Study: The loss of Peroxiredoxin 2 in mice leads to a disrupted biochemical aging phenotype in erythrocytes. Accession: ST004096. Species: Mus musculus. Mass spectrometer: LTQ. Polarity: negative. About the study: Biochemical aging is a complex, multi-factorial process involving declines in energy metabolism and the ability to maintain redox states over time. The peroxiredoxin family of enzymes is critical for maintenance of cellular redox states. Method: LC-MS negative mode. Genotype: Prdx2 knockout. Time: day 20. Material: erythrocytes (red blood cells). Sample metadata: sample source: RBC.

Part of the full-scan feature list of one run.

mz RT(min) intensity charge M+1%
316.8 4.49 4.6e3 - -
345.0 4.49 3.6e3 - -
359.1 4.49 2.0e3 - -
501.2 4.49 2.0e3 - -
332.8 4.49 1.7e3 - -
561.2 4.49 1.5e3 - -
425.7 4.49 1.4e3 - -
455.4 4.49 1.4e3 - -
523.4 4.49 1.4e3 - -
356.7 4.50 7.8e3 - -
418.4 4.50 4.0e3 - -
456.5 4.50 1.7e3 - -
355.5 4.50 1.4e3 - -
505.0 4.50 1.3e3 - -
602.2 4.50 2.0e3 - -
266.6 4.50 2.0e3 - -
338.2 4.50 1.9e3 - -
542.0 4.50 1.7e3 - -
387.8 4.50 1.7e3 - -
358.2 4.50 1.6e3 - -
395.3 4.50 1.6e3 - -
509.0 4.50 1.6e3 - -
446.3 4.50 1.6e3 - -
577.7 4.50 1.5e3 - -
556.6 4.50 1.4e3 - -
594.6 4.50 1.4e3 - -
429.4 4.50 1.3e3 - -
287.0 4.51 1.9e3 - -
249.1 4.51 1.8e3 - -
528.1 4.51 1.7e3 - -
613.2 4.51 1.7e3 - -
293.2 4.52 6.6e3 - -
417.0 4.52 2.9e3 - -
518.1 4.52 2.2e3 - -
519.0 4.52 2.1e3 - -
376.9 4.52 1.9e3 - -
427.1 4.52 1.4e3 - -
316.4 4.53 3.2e3 - -
396.3 4.53 3.1e3 - -
313.3 4.53 2.9e3 - -
291.1 4.53 1.9e3 - -
688.3 4.53 1.8e3 - -
322.5 4.53 1.7e3 - -
669.5 4.53 1.7e3 - -
533.5 4.53 1.3e3 - -
457.2 4.53 1.5e4 1 23
301.1 4.53 3.4e3 - -
434.1 4.53 2.7e3 - -
584.8 4.53 2.6e3 - -
578.1 4.53 2.2e3 - -
328.4 4.53 2.2e3 - -
264.8 4.53 2.2e3 - -
323.2 4.53 1.9e3 - -
673.5 4.53 1.9e3 - -
352.0 4.53 1.8e3 - -
362.7 4.53 1.8e3 - -
429.8 4.53 1.7e3 - -
452.7 4.53 1.6e3 - -
401.9 4.53 1.5e3 - -
576.4 4.53 1.4e3 - -
373.5 4.54 3.0e3 - -
326.6 4.54 2.9e3 - -
442.5 4.54 1.9e3 - -
623.6 4.54 1.9e3 - -
520.3 4.54 1.7e3 - -
578.7 4.54 1.7e3 - -
311.3 4.55 9.8e3 - -
144.3 4.55 5.2e3 - -
473.0 4.55 1.5e3 - -
535.2 4.55 1.4e3 - -
312.5 4.56 7.5e3 - -
273.0 4.56 3.0e3 - -
620.4 4.56 2.1e3 - -
302.5 4.56 2.0e3 - -
350.4 4.56 1.9e3 - -
479.3 4.56 1.8e3 - -
716.7 4.56 1.7e3 - -
447.7 4.56 1.7e3 - -
310.4 4.56 1.6e3 - -
689.7 4.56 1.4e3 - -
119.1 4.56 1.3e4 - -
174.3 4.56 1.2e4 - -
254.5 4.56 1.1e4 - -
308.5 4.56 2.3e3 - -
272.3 4.56 2.3e3 - -
274.1 4.56 2.1e3 - -
371.4 4.56 1.8e3 - -
629.0 4.56 1.8e3 - -
514.7 4.56 1.8e3 - -
415.2 4.56 1.5e3 - -
369.7 4.56 1.5e3 - -
340.5 4.56 1.4e3 - -
390.0 4.56 1.4e3 - -
688.6 4.56 1.4e3 - -
430.9 4.57 2.8e3 - -
512.8 4.57 1.8e3 - -
432.5 4.57 1.7e3 - -
450.7 4.57 1.6e3 - -
434.6 4.57 1.4e3 - -
476.2 4.58 2.3e3 - -
462.5 4.58 2.2e3 - -
705.1 4.58 2.2e3 - -
499.5 4.58 1.8e3 - -
591.6 4.58 1.7e3 - -
435.1 4.58 1.7e3 - -
479.8 4.58 1.6e3 - -
375.6 4.58 1.5e3 - -
286.6 4.59 3.0e3 - -
342.5 4.59 2.6e3 - -
324.4 4.59 1.7e3 - -
565.2 4.59 1.7e3 - -
376.5 4.59 1.6e3 - -
518.6 4.59 1.6e3 - -
353.3 4.59 3.2e3 - -
188.2 4.59 2.8e3 - -
194.2 4.59 2.7e3 - -
348.1 4.59 2.1e3 - -
406.6 4.59 2.0e3 - -
575.5 4.59 1.8e3 - -
344.3 4.59 1.6e3 - -
345.5 4.59 1.6e3 - -
573.8 4.59 1.3e3 - -
322.1 4.59 1.3e3 - -
327.3 4.60 3.2e3 - -
400.2 4.60 2.7e3 - -
373.9 4.60 2.3e3 - -
407.7 4.60 2.3e3 - -
476.7 4.60 2.2e3 - -
240.1 4.60 2.1e3 - -
363.1 4.60 1.7e3 - -
513.9 4.60 1.6e3 - -
672.8 4.60 1.6e3 - -
379.1 4.60 1.5e3 - -
739.6 4.60 1.4e3 - -
262.2 4.61 2.6e3 - -
268.2 4.61 2.4e3 - -
410.9 4.61 2.0e3 - -
374.7 4.61 1.9e3 - -
322.6 4.61 1.7e3 - -
349.1 4.61 1.5e3 - -
351.4 4.61 1.4e3 - -
522.7 4.61 1.4e3 - -
438.8 4.61 1.3e3 - -
250.3 4.62 3.9e3 - -
387.6 4.62 2.4e3 - -
321.4 4.62 2.4e3 - -
252.2 4.62 2.3e3 - -
350.9 4.62 2.0e3 - -
446.5 4.62 1.9e3 - -
459.9 4.62 1.9e3 - -
511.9 4.62 1.8e3 - -
547.3 4.62 1.6e3 - -
423.6 4.62 1.5e3 - -
382.6 4.62 1.3e3 - -
347.4 4.62 1.3e3 - -
328.7 4.62 6.5e3 - -
100.2 4.62 3.6e3 - -
546.3 4.62 2.3e3 - -
385.4 4.62 1.7e3 - -
216.2 4.62 1.7e3 - -
582.0 4.62 1.7e3 - -
394.7 4.62 1.7e3 - -
355.0 4.62 1.4e3 - -
326.9 4.63 4.0e3 - -
314.7 4.63 3.0e3 - -
392.8 4.63 2.7e3 - -
345.4 4.63 2.7e3 - -
386.7 4.63 2.5e3 - -
510.8 4.63 2.3e3 - -
234.1 4.63 2.1e3 - -
454.6 4.63 1.9e3 - -
500.6 4.63 1.8e3 - -
636.7 4.63 1.4e3 - -
409.5 4.63 1.4e3 - -
897.1 4.63 1.3e3 - -
503.1 4.63 1.3e3 - -
329.7 4.64 2.8e3 - -
481.3 4.64 2.1e3 - -
504.7 4.64 2.0e3 - -
399.9 4.64 1.8e3 - -
478.1 4.64 1.7e3 - -
390.9 4.64 1.7e3 - -
494.4 4.64 1.5e3 - -
692.5 4.64 1.4e3 - -
376.9 4.65 6.9e3 - -
456.7 4.65 2.4e3 - -
287.0 4.65 2.4e3 - -
481.7 4.65 2.0e3 - -
501.9 4.65 2.0e3 - -
362.2 4.65 1.7e3 - -
639.4 4.65 1.7e3 - -
408.4 4.65 1.5e3 - -
609.4 4.65 1.5e3 - -
741.8 4.65 1.4e3 - -
555.7 4.65 1.4e3 - -
310.1 4.65 1.4e3 - -
492.4 4.65 1.3e3 - -
266.4 4.65 6.1e3 - -
265.3 4.65 3.5e3 - -
338.5 4.65 3.2e3 - -
538.9 4.65 2.4e3 - -
506.1 4.65 2.3e3 - -
578.2 4.65 2.3e3 - -
517.8 4.65 2.2e3 - -
488.3 4.65 2.2e3 - -
444.2 4.65 2.1e3 - -
274.4 4.65 1.9e3 - -
460.4 4.65 1.8e3 - -
622.7 4.65 1.6e3 - -
695.3 4.65 1.6e3 - -
566.8 4.65 1.4e3 - -
610.6 4.65 1.4e3 - -
671.9 4.65 1.4e3 - -
738.9 4.65 1.3e3 - -
300.4 4.66 3.1e3 - -
404.7 4.66 2.6e3 - -
466.3 4.66 2.3e3 - -
251.8 4.66 2.3e3 - -
367.4 4.66 2.2e3 - -
416.9 4.66 2.2e3 - -
332.8 4.66 2.1e3 - -
560.2 4.66 1.9e3 - -
380.3 4.66 1.6e3 - -
386.1 4.66 1.6e3 - -
656.3 4.66 1.6e3 - -
566.0 4.66 1.6e3 - -
592.2 4.66 1.5e3 - -
337.4 4.66 1.5e3 - -
482.6 4.66 1.4e3 - -
383.7 4.66 1.4e3 - -
430.4 4.66 1.3e3 - -
418.4 4.67 4.6e3 1 42
273.0 4.67 2.5e3 - -
354.6 4.67 2.4e3 - -
474.7 4.67 2.4e3 - -
461.7 4.67 1.6e3 - -
454.0 4.67 1.3e3 - -
288.1 4.68 2.7e3 - -
460.9 4.68 2.4e3 - -
624.4 4.68 1.7e3 - -
497.8 4.68 1.5e3 - -
670.8 4.68 1.5e3 - -
583.6 4.68 1.4e3 - -
289.0 4.68 1.1e4 1 16
498.7 4.68 1.9e3 - -
542.8 4.68 1.8e3 1 43
394.5 4.68 1.7e3 - -
470.8 4.68 1.6e3 - -
489.1 4.68 1.4e3 - -
626.3 4.68 1.3e3 - -
217.1 4.69 3.3e3 - -
417.2 4.69 2.3e3 - -
310.5 4.69 2.0e3 - -
573.6 4.69 1.8e3 - -
437.8 4.69 1.7e3 - -
482.1 4.69 1.7e3 - -
340.2 4.69 1.6e3 - -
561.8 4.69 1.6e3 - -
335.5 4.69 1.5e3 - -
504.5 4.69 1.5e3 - -
273.4 4.69 1.4e3 - -
470.0 4.69 1.4e3 - -
502.4 4.70 3.2e3 - -
414.2 4.70 2.7e3 - -
524.8 4.70 2.0e3 - -
475.9 4.70 1.9e3 - -
438.8 4.70 1.8e3 - -
701.7 4.70 1.5e3 - -
651.4 4.70 1.4e3 - -
528.0 4.70 1.4e3 - -
388.9 4.70 1.3e3 - -
489.7 4.70 1.3e3 - -
250.8 4.71 1.1e4 - -
524.1 4.71 6.9e3 - -
436.7 4.71 2.6e3 - -
325.1 4.71 2.6e3 - -
371.7 4.71 2.3e3 - -
586.2 4.71 2.2e3 - -
343.0 4.71 2.2e3 - -
385.0 4.71 2.2e3 - -
399.6 4.71 1.9e3 - -
352.6 4.71 1.8e3 - -
554.4 4.71 1.7e3 - -
291.2 4.71 1.7e3 - -
463.7 4.71 1.7e3 - -
501.2 4.71 1.5e3 - -
422.8 4.71 1.5e3 - -
323.6 4.71 1.5e3 - -
330.6 4.71 5.1e3 - -
439.8 4.71 2.9e3 - -
457.4 4.71 2.3e3 - -
454.6 4.71 2.1e3 - -
564.6 4.71 1.8e3 - -
357.6 4.71 1.7e3 - -
650.3 4.71 1.4e3 - -
585.8 4.71 1.4e3 - -
435.2 4.71 1.3e3 - -
584.6 4.71 1.3e3 - -
429.8 4.71 1.3e3 - -
428.4 4.72 2.6e3 - -
258.4 4.72 2.3e3 - -
366.5 4.72 2.0e3 - -
390.4 4.72 2.0e3 - -
452.6 4.72 1.8e3 - -
502.9 4.72 1.8e3 - -
647.6 4.72 1.6e3 - -
347.1 4.72 1.6e3 - -
449.6 4.72 1.6e3 - -
492.9 4.72 1.6e3 - -
441.4 4.72 1.5e3 - -
439.3 4.72 1.5e3 - -
466.7 4.72 1.4e3 - -
616.9 4.72 1.3e3 - -
598.3 4.72 1.3e3 - -
435.8 4.73 2.2e3 - -
342.1 4.73 1.9e3 - -
447.6 4.73 1.8e3 - -
595.9 4.73 1.7e3 - -
344.2 4.73 1.5e3 - -
350.0 4.73 1.4e3 - -
261.1 4.74 3.0e3 - -
592.1 4.74 2.8e3 1 62
398.9 4.74 2.8e3 - -
378.7 4.74 2.5e3 - -
628.3 4.74 1.7e3 1 55
479.8 4.74 1.7e3 - -
543.9 4.74 1.5e3 - -
490.9 4.74 1.4e3 - -
636.4 4.74 1.3e3 - -
413.0 4.74 2.3e3 - -
542.1 4.74 2.0e3 - -
620.9 4.74 1.7e3 - -
707.9 4.74 1.5e3 - -
288.1 4.75 3.4e3 - -
332.6 4.75 2.4e3 - -
400.2 4.75 2.3e3 - -
398.3 4.75 2.3e3 - -
368.7 4.75 1.9e3 - -
572.8 4.75 1.6e3 - -
521.9 4.75 1.6e3 - -
549.5 4.75 1.3e3 - -
363.5 4.76 2.7e3 - -
392.4 4.76 2.2e3 - -
413.9 4.76 2.1e3 - -
476.5 4.76 2.1e3 - -
517.5 4.76 1.8e3 - -
532.1 4.76 1.7e3 - -
530.4 4.76 1.5e3 - -
557.4 4.76 1.4e3 - -
434.6 4.76 1.4e3 - -
266.4 4.77 6.9e3 - -
442.8 4.77 3.1e3 - -
206.2 4.77 3.0e3 - -
612.0 4.77 1.9e3 - -
667.4 4.77 1.8e3 - -
321.4 4.77 1.8e3 - -
370.7 4.77 3.7e3 - -
265.1 4.77 3.5e3 - -
350.5 4.77 2.3e3 - -
455.5 4.77 2.0e3 - -
613.9 4.77 1.5e3 - -
484.7 4.78 3.0e3 1 49
309.1 4.78 2.8e3 - -
366.3 4.78 2.6e3 - -
310.2 4.78 2.1e3 - -
554.4 4.78 1.9e3 - -
677.9 4.78 1.8e3 1 57
518.0 4.78 1.7e3 - -
657.6 4.78 1.6e3 - -
683.3 4.78 1.6e3 - -
588.3 4.78 1.5e3 - -
506.9 4.78 1.5e3 - -
430.6 4.79 3.3e3 - -
376.8 4.79 3.1e3 - -
126.2 4.79 3.1e3 - -
416.9 4.79 2.8e3 - -
408.9 4.79 2.2e3 - -
482.8 4.79 1.9e3 - -
348.0 4.79 1.8e3 - -
324.5 4.79 1.6e3 - -
829.6 4.79 1.6e3 - -
556.0 4.79 1.6e3 - -
540.2 4.79 1.6e3 - -
576.8 4.79 1.5e3 - -
438.8 4.79 1.4e3 - -
460.6 4.80 4.0e3 - -
328.3 4.80 3.9e3 - -
396.5 4.80 2.8e3 - -
423.5 4.80 2.4e3 - -
628.8 4.80 2.3e3 - -
486.7 4.80 2.0e3 - -
260.6 4.80 1.6e3 - -
459.2 4.80 1.5e3 - -
505.6 4.80 1.4e3 - -
389.8 4.80 1.4e3 - -
634.2 4.80 1.4e3 - -
612.9 4.80 1.3e3 - -
400.9 4.80 4.2e3 - -
524.4 4.80 3.1e3 - -
341.1 4.80 2.3e3 - -
